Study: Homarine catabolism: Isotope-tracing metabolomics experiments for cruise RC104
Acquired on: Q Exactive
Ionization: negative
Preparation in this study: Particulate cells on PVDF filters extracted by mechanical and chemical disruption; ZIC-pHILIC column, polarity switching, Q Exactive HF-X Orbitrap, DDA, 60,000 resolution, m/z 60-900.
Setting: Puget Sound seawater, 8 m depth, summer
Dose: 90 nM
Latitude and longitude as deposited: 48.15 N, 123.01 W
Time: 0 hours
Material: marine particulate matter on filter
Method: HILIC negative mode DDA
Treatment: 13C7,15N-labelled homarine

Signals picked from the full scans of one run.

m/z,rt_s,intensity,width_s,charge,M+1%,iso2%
191.0566,1121,2.5e4,19,-,-,-
107.0367,1121,2.5e4,23,-,-,-
174.0776,1121,2.3e4,17,-,-,-
158.0461,1121,1.9e4,105,-,-,-
85.0394,1121,1.7e4,53,-,-,-
180.0769,1121,1.4e4,36,-,-,-
212.1240,1121,1.2e4,21,-,-,-
121.0030,1121,1.2e4,14,-,-,-
61.1150,1123,8.7e4,13,-,-,-
199.1695,1123,1.3e4,25,-,-,-
211.0664,1123,1.3e4,13,-,-,-
298.9030,1123,1.3e4,26,-,-,-
230.1041,1123,1.2e4,37,-,-,-
215.9930,1124,2.1e4,71,-,-,-
121.0282,1126,3.2e4,23,-,-,-
61.9980,1127,2.8e4,31,-,-,-
262.9010,1128,1.4e4,13,-,-,-
275.4091,1131,1.6e4,19,-,-,-
157.0105,1131,1.5e4,8,-,-,-
212.1227,1131,1.4e4,53,-,-,-
306.8996,1131,1.2e4,10,-,-,-
61.1151,1132,5.3e4,5,-,-,-
211.7865,1132,1.4e4,43,-,-,-
115.0136,1132,1.3e4,36,-,-,-
250.9220,1132,1.3e4,10,-,-,-
199.0620,1132,1.2e4,16,-,-,-
61.0168,1133,9.1e4,10,-,-,-
230.9668,1134,2.9e4,97,-,-,-
134.9597,1134,2.3e4,15,-,-,-
262.9117,1134,1.6e4,67,-,-,-
290.9220,1134,1.2e4,55,-,-,-
122.9663,1134,1.2e4,23,-,-,-
149.0345,1134,1.2e4,17,-,-,-
256.8902,1134,1.2e4,15,-,-,-
267.9022,1136,1.6e4,14,-,-,-
107.0367,1137,2.3e4,24,-,-,-
158.0349,1137,2.2e4,12,-,-,-
117.0445,1137,1.9e4,39,-,-,-
200.0570,1137,1.5e4,14,-,-,-
153.0294,1137,1.4e4,27,-,-,-
266.9200,1137,1.4e4,33,-,-,-
230.9541,1138,1.8e4,12,-,-,-
136.9783,1138,1.5e4,39,-,-,-
61.1149,1140,8.9e4,12,-,-,-
211.2786,1140,4.7e4,13,-,-,-
61.0363,1140,1.9e4,23,-,-,-
162.0775,1140,1.8e4,12,-,-,-
126.0297,1140,1.7e4,32,-,-,-
79.0288,1140,1.2e4,16,-,-,-
121.0282,1141,3.0e4,13,-,-,-
105.9346,1141,1.9e4,25,-,-,-
158.0713,1141,1.1e4,23,-,-,-
212.0171,1143,3.3e4,35,-,-,-
122.0711,1143,1.6e4,11,-,-,-
61.0256,1143,1.5e4,40,-,-,-
61.0203,1143,1.3e4,18,-,-,-
192.9755,1143,1.2e4,52,-,-,-
212.1320,1144,3.1e4,17,-,-,-
254.9125,1144,1.6e4,79,-,-,-
242.4230,1144,1.5e4,15,-,-,-
245.4254,1144,1.3e4,7,-,-,-
200.9529,1144,1.1e4,12,-,-,-
156.9384,1145,1.8e4,25,-,-,-
232.9237,1145,1.6e4,35,-,-,-
165.0183,1145,1.3e4,28,-,-,-
141.0658,1145,1.1e4,21,-,-,-
61.0140,1148,1.7e4,50,-,-,-
232.9642,1148,1.2e4,18,-,-,-
157.0105,1149,1.4e4,17,-,-,-
92.9585,1149,1.2e4,22,-,-,-
250.9216,1149,1.2e4,6,-,-,-
264.9103,1149,1.2e4,10,-,-,-
76.9867,1150,3.5e4,8,-,-,-
220.9158,1150,1.9e4,11,-,-,-
177.0408,1150,1.8e4,41,-,-,-
210.0776,1150,1.8e4,29,-,-,-
204.0882,1150,1.7e4,11,-,-,-
199.1695,1150,1.5e4,9,-,-,-
224.9347,1150,1.5e4,7,-,-,-
123.0300,1150,1.4e4,24,-,-,-
300.9237,1150,1.3e4,17,-,-,-
199.0620,1151,1.3e4,10,-,-,-
92.9661,1153,1.9e4,27,-,-,-
61.0036,1153,1.4e4,7,-,-,-
72.0078,1153,1.3e4,32,-,-,-
267.9022,1153,1.2e4,11,-,-,-
166.9513,1153,1.2e4,17,-,-,-
101.0343,1154,3.1e4,96,-,-,-
157.0103,1154,1.6e4,7,-,-,-
222.9142,1154,1.5e4,31,-,-,-
220.9440,1154,1.5e4,12,-,-,-
174.0775,1154,1.5e4,16,-,-,-
322.9180,1154,1.2e4,62,-,-,-
149.9616,1156,4.1e4,230,-,-,-
253.9239,1156,1.5e4,16,-,-,-
298.9031,1156,1.2e4,12,-,-,-
211.2778,1157,3.8e4,13,-,-,-
212.1232,1157,1.3e4,12,-,-,-
103.9976,1158,1.4e4,44,-,-,-
212.1316,1160,3.4e4,13,-,-,-
271.9003,1160,2.7e4,20,-,-,-
253.9022,1160,2.1e4,34,-,-,-
276.9419,1160,1.4e4,11,-,-,-
250.9626,1160,1.1e4,26,-,-,-
61.1150,1161,7.7e4,14,-,-,-
98.9545,1161,4.5e4,9,-,-,-
136.9388,1161,4.2e4,7,-,-,-
122.9663,1161,3.1e4,10,-,-,-
61.0360,1161,3.0e4,29,-,-,-
80.0104,1161,2.8e4,11,-,-,-
112.0503,1161,1.4e4,51,-,-,-
338.8956,1161,1.3e4,17,-,-,-
134.9847,1161,1.3e4,41,-,-,-
232.9642,1161,1.1e4,20,-,-,-
229.9150,1162,1.5e4,12,-,-,-
194.9692,1162,1.4e4,19,-,-,-
84.0441,1162,1.2e4,19,-,-,-
198.9553,1163,3.9e4,258,-,-,-
212.2365,1163,2.9e4,12,-,-,-
121.0280,1163,2.8e4,6,-,-,-
117.0908,1163,1.3e4,65,-,-,-
150.9583,1164,4.4e4,71,-,-,-
107.0366,1164,2.1e4,8,-,-,-
264.4119,1164,1.9e4,34,-,-,-
126.0297,1164,1.7e4,8,-,-,-
141.0294,1164,1.6e4,41,-,-,-
142.0399,1164,1.5e4,38,-,-,-
137.0709,1164,1.5e4,8,-,-,-
228.9330,1164,1.3e4,17,-,-,-
173.1035,1166,4.0e4,28,-,-,-
222.9293,1166,4.0e4,206,-,-,-
69.0081,1166,3.8e4,7,-,-,-
191.0566,1166,2.5e4,10,-,-,-
61.0256,1166,1.7e4,22,-,-,-
162.0775,1166,1.7e4,9,-,-,-
232.0834,1166,1.6e4,23,-,-,-
176.0569,1166,1.5e4,42,-,-,-
275.4092,1166,1.3e4,12,-,-,-
73.0156,1166,1.2e4,16,-,-,-
156.9384,1167,1.6e4,29,-,-,-
318.8861,1167,1.2e4,16,-,-,-
121.0282,1169,2.6e4,5,-,-,-
172.9693,1169,1.1e4,16,-,-,-
61.0095,1170,1.2e4,27,-,-,-
61.1150,1171,9.3e4,5,-,-,-
61.0167,1171,7.4e4,6,-,-,-
141.0003,1171,6.5e4,53,-,-,-
157.0106,1171,1.7e4,8,-,-,-
107.0489,1171,1.6e4,37,-,-,-
275.9076,1171,1.1e4,25,-,-,-
61.0025,1172,2.1e4,45,-,-,-
61.0257,1172,1.7e4,30,-,-,-
61.0025,1172,1.3e4,24,-,-,-
61.0019,1174,1.5e4,26,-,-,-
212.0176,1175,3.3e4,20,-,-,-
208.9491,1175,3.2e4,16,-,-,-
121.0281,1175,2.9e4,9,-,-,-
107.0365,1176,1.4e4,10,-,-,-
296.8973,1176,1.4e4,19,-,-,-
61.0039,1176,1.4e4,21,-,-,-
192.0771,1176,1.3e4,7,-,-,-
61.0165,1178,5.9e4,7,-,-,-
210.0777,1178,1.8e4,24,-,-,-
220.9439,1178,1.7e4,22,-,-,-
180.0769,1179,1.7e4,9,-,-,-
212.8742,1180,4.6e4,32,-,-,-
211.2787,1180,4.5e4,24,-,-,-
142.0399,1180,2.3e4,17,-,-,-
158.0713,1180,2.0e4,15,-,-,-
200.0569,1180,2.0e4,7,-,-,-
199.9377,1180,2.0e4,8,-,-,-
158.0349,1180,1.9e4,42,-,-,-
172.0507,1180,1.8e4,19,-,-,-
340.9160,1180,1.7e4,86,-,-,-
61.0167,1182,8.2e4,10,-,-,-
245.9133,1182,2.2e4,12,-,-,-
158.9553,1182,2.0e4,132,-,-,-
244.9249,1182,1.7e4,8,-,-,-
230.9541,1182,1.2e4,20,-,-,-
121.0588,1183,2.0e4,21,-,-,-
217.0724,1183,1.6e4,37,-,-,-
155.0452,1183,1.4e4,17,-,-,-
273.9248,1183,1.3e4,28,-,-,-
256.8902,1185,1.3e4,47,-,-,-
75.0074,1186,6.3e4,287,-,-,-
129.0293,1186,1.7e4,12,-,-,-
212.1230,1186,1.6e4,44,-,-,-
298.9031,1186,1.3e4,37,-,-,-
203.0569,1187,1.4e4,51,-,-,-
211.7864,1187,1.2e4,12,-,-,-
61.0202,1187,1.2e4,29,-,-,-
147.0300,1189,1.8e4,34,-,-,-
212.3615,1189,1.3e4,5,-,-,-
152.0819,1189,1.3e4,26,-,-,-
147.0552,1189,1.3e4,21,-,-,-
72.0078,1189,1.2e4,24,-,-,-
303.8977,1189,1.1e4,9,-,-,-
93.0274,1190,1.3e4,12,-,-,-
122.9663,1190,1.3e4,48,-,-,-
230.1041,1191,1.7e4,19,-,-,-
168.0404,1191,1.6e4,44,-,-,-
76.9967,1191,1.6e4,20,-,-,-
61.0364,1192,1.6e4,8,-,-,-
271.9004,1194,2.1e4,28,-,-,-
264.9104,1194,1.6e4,50,-,-,-
194.9693,1194,1.6e4,23,-,-,-
293.1756,1194,1.2e4,17,-,-,-
212.1323,1195,3.1e4,12,-,-,-
212.0183,1195,3.0e4,19,-,-,-
220.9158,1195,1.6e4,75,-,-,-
290.9221,1195,1.6e4,41,-,-,-
300.9237,1195,1.5e4,32,-,-,-
61.1149,1198,7.8e4,9,-,-,-
211.2791,1198,4.2e4,13,-,-,-
183.0668,1198,2.1e4,14,-,-,-
72.9918,1198,2.0e4,13,-,-,-
185.0824,1198,2.0e4,138,-,-,-
123.0300,1198,1.7e4,29,-,-,-
232.9643,1198,1.3e4,33,-,-,-
164.0648,1198,1.3e4,61,-,-,-
242.9216,1198,1.3e4,16,-,-,-
211.0730,1198,1.3e4,8,-,-,-
106.0478,1198,1.2e4,13,-,-,-
134.9849,1198,1.2e4,84,-,-,-
296.8973,1199,1.8e4,8,-,-,-
172.0506,1199,1.3e4,24,-,-,-
272.9240,1200,4.5e4,318,-,-,-
212.0165,1200,3.2e4,23,-,-,-
92.9743,1200,1.3e4,54,-,-,-
222.9141,1200,1.2e4,16,-,-,-
166.9513,1200,1.2e4,29,-,-,-
61.0167,1201,6.6e4,10,-,-,-
182.0562,1201,1.2e4,18,-,-,-
103.9976,1201,1.2e4,6,-,-,-
73.0156,1201,1.1e4,9,-,-,-
210.0776,1203,2.6e4,8,-,-,-
96.0441,1203,1.7e4,26,-,-,-
258.9107,1203,1.3e4,8,-,-,-
114.0548,1203,1.2e4,10,-,-,-
221.1539,1203,1.2e4,12,-,-,-
250.9626,1203,1.1e4,14,-,-,-
167.0565,1203,1.1e4,21,-,-,-
157.0106,1203,1.1e4,12,-,-,-
274.9216,1204,1.7e4,39,-,-,-
88.0391,1205,8.4e4,360,-,-,-
61.0142,1205,1.6e4,41,-,-,-
356.8937,1205,1.6e4,72,-,-,-
211.7868,1205,1.2e4,6,-,-,-
150.9583,1207,4.2e4,20,-,-,-
136.9782,1207,1.7e4,61,-,-,-
212.9272,1207,1.6e4,17,-,-,-
254.9125,1208,1.5e4,57,-,-,-
230.9542,1208,1.5e4,20,-,-,-
314.8807,1208,1.5e4,44,-,-,-
284.2673,1208,1.2e4,20,-,-,-
121.0282,1209,2.7e4,18,-,-,-
158.0713,1209,2.0e4,72,-,-,-
212.0247,1209,1.2e4,23,-,-,-
322.9181,1209,1.2e4,8,-,-,-
203.9282,1211,2.2e4,112,-,-,-
206.1622,1211,1.6e4,26,-,-,-
306.8992,1211,1.4e4,13,-,-,-
157.0104,1211,1.4e4,33,-,-,-
200.9530,1211,1.2e4,13,-,-,-
211.0664,1211,1.2e4,18,-,-,-
61.1150,1212,7.9e4,16,-,-,-
211.9119,1213,3.2e4,9,-,-,-
245.9134,1214,2.1e4,30,-,-,-
274.9089,1214,2.0e4,100,-,-,-
237.1239,1214,1.5e4,43,-,-,-
61.0259,1214,1.5e4,56,-,-,-
340.9161,1214,1.3e4,26,-,-,-
165.0407,1214,1.3e4,14,-,-,-
228.9330,1214,1.3e4,38,-,-,-
168.9601,1214,1.2e4,17,-,-,-
212.2364,1215,2.9e4,14,-,-,-
133.0314,1215,2.6e4,40,-,-,-
121.0281,1215,2.3e4,5,-,-,-
185.0460,1215,1.7e4,14,-,-,-
199.9374,1215,1.7e4,18,-,-,-
96.0190,1215,1.5e4,14,-,-,-
227.0572,1215,1.3e4,40,-,-,-
243.0996,1215,1.2e4,23,-,-,-
220.9440,1217,1.7e4,36,-,-,-
273.9249,1217,1.6e4,35,-,-,-
318.8860,1217,1.6e4,14,-,-,-
293.1758,1217,1.2e4,13,-,-,-
239.9240,1217,1.2e4,11,-,-,-
158.0461,1218,2.2e4,39,-,-,-
147.0300,1218,1.9e4,26,-,-,-
271.9003,1218,1.8e4,38,-,-,-
148.0617,1218,1.3e4,26,-,-,-
190.0612,1218,1.3e4,13,-,-,-
221.9429,1218,1.2e4,21,-,-,-
132.0293,1218,1.2e4,27,-,-,-
182.0562,1218,1.2e4,20,-,-,-
153.0658,1218,1.1e4,15,-,-,-
205.1592,1220,6.5e4,177,-,-,-
235.1208,1221,1.4e4,26,-,-,-
253.9239,1221,1.2e4,7,-,-,-
262.9116,1222,1.5e4,13,-,-,-
83.0318,1222,1.3e4,17,-,-,-
121.0282,1224,2.7e4,10,-,-,-
126.0184,1224,1.9e4,60,-,-,-
224.9346,1224,1.6e4,15,-,-,-
153.0294,1224,1.6e4,44,-,-,-
92.0129,1224,1.3e4,21,-,-,-
255.0994,1224,1.2e4,18,-,-,-
108.0271,1224,1.1e4,12,-,-,-
248.9650,1225,2.2e4,83,-,-,-
229.0839,1225,1.7e4,12,-,-,-
61.0365,1225,1.6e4,6,-,-,-
184.0065,1225,1.5e4,47,-,-,-
274.9444,1225,1.5e4,30,-,-,-
298.9031,1225,1.4e4,21,-,-,-
61.1149,1226,8.9e4,8,-,-,-
61.0361,1226,3.8e4,10,-,-,-
232.9237,1226,1.9e4,40,-,-,-
284.2672,1227,1.2e4,13,-,-,-
143.0702,1229,1.4e4,37,-,-,-
250.9626,1229,1.3e4,17,-,-,-
61.1149,1230,7.6e4,14,-,-,-
61.0027,1230,1.2e4,20,-,-,-
212.0175,1231,3.5e4,27,-,-,-
173.9767,1231,2.8e4,135,-,-,-
264.9427,1231,2.2e4,53,-,-,-
207.0883,1231,1.4e4,21,-,-,-
114.9850,1233,2.0e4,56,-,-,-
256.8902,1233,1.6e4,22,-,-,-
304.8862,1233,1.5e4,22,-,-,-
107.0601,1233,1.3e4,9,-,-,-
212.0258,1233,1.3e4,47,-,-,-
253.9022,1234,2.3e4,9,-,-,-
157.0105,1234,1.7e4,22,-,-,-
187.9298,1234,1.6e4,11,-,-,-
61.0038,1234,1.6e4,61,-,-,-
237.1238,1234,1.3e4,10,-,-,-
141.0003,1235,7.5e4,47,-,-,-
258.9438,1235,2.1e4,35,-,-,-
222.9142,1235,1.4e4,10,-,-,-
189.0409,1235,1.2e4,31,-,-,-
293.1758,1235,1.2e4,20,-,-,-
61.0169,1236,8.3e4,10,-,-,-
211.9116,1236,2.9e4,18,-,-,-
165.0183,1236,1.3e4,16,-,-,-
61.0190,1238,3.1e4,12,-,-,-
211.0731,1239,1.6e4,51,-,-,-
184.0065,1239,1.5e4,29,-,-,-
227.0571,1239,1.3e4,9,-,-,-
168.9600,1239,1.2e4,14,-,-,-
83.9928,1239,1.2e4,8,-,-,-
182.0562,1242,2.3e4,14,-,-,-
275.8909,1242,1.5e4,14,-,-,-
212.1231,1242,1.4e4,82,-,-,-
242.4233,1242,1.2e4,13,-,-,-
89.0132,1243,3.9e4,30,-,-,-
179.0565,1243,3.6e4,16,-,-,-
225.0887,1243,2.4e4,25,-,-,-
106.0478,1243,2.0e4,17,-,-,-
262.9012,1243,1.9e4,72,-,-,-
119.0350,1243,1.8e4,38,-,-,-
124.0141,1243,1.5e4,17,-,-,-
262.4134,1243,1.5e4,30,-,-,-
215.9930,1244,2.0e4,78,-,-,-
112.0503,1244,2.0e4,40,-,-,-
151.0696,1244,1.7e4,22,-,-,-
121.0031,1244,1.6e4,23,-,-,-
96.0190,1244,1.6e4,6,-,-,-
199.0730,1244,1.5e4,26,-,-,-
144.0192,1244,1.5e4,17,-,-,-
255.0997,1244,1.4e4,13,-,-,-
152.0819,1244,1.4e4,22,-,-,-
192.0771,1244,1.3e4,10,-,-,-
155.0353,1244,1.2e4,10,-,-,-
119.0431,1244,1.2e4,14,-,-,-
76.9967,1244,1.2e4,34,-,-,-
347.8708,1244,1.1e4,12,-,-,-
188.0932,1245,1.3e4,13,-,-,-
61.1150,1247,7.9e4,10,-,-,-
211.2790,1247,3.6e4,23,-,-,-
122.9663,1247,1.4e4,26,-,-,-
160.0699,1247,1.4e4,20,-,-,-
199.9562,1247,1.3e4,13,-,-,-
180.9572,1248,4.1e4,273,-,-,-
102.9874,1248,1.9e4,88,-,-,-
212.9273,1249,1.3e4,16,-,-,-
265.9096,1249,1.3e4,18,-,-,-
257.9210,1249,1.2e4,13,-,-,-
322.9181,1249,1.2e4,21,-,-,-
136.9783,1249,1.1e4,11,-,-,-
137.0457,1251,4.8e4,11,-,-,-
129.0293,1251,2.5e4,8,-,-,-
93.0274,1251,2.1e4,30,-,-,-
226.0727,1251,1.9e4,75,-,-,-
165.0407,1251,1.8e4,51,-,-,-
88.0027,1251,1.7e4,100,-,-,-
143.0450,1251,1.6e4,19,-,-,-
102.0183,1251,1.6e4,14,-,-,-
139.0138,1251,1.5e4,21,-,-,-
253.9021,1251,1.5e4,16,-,-,-
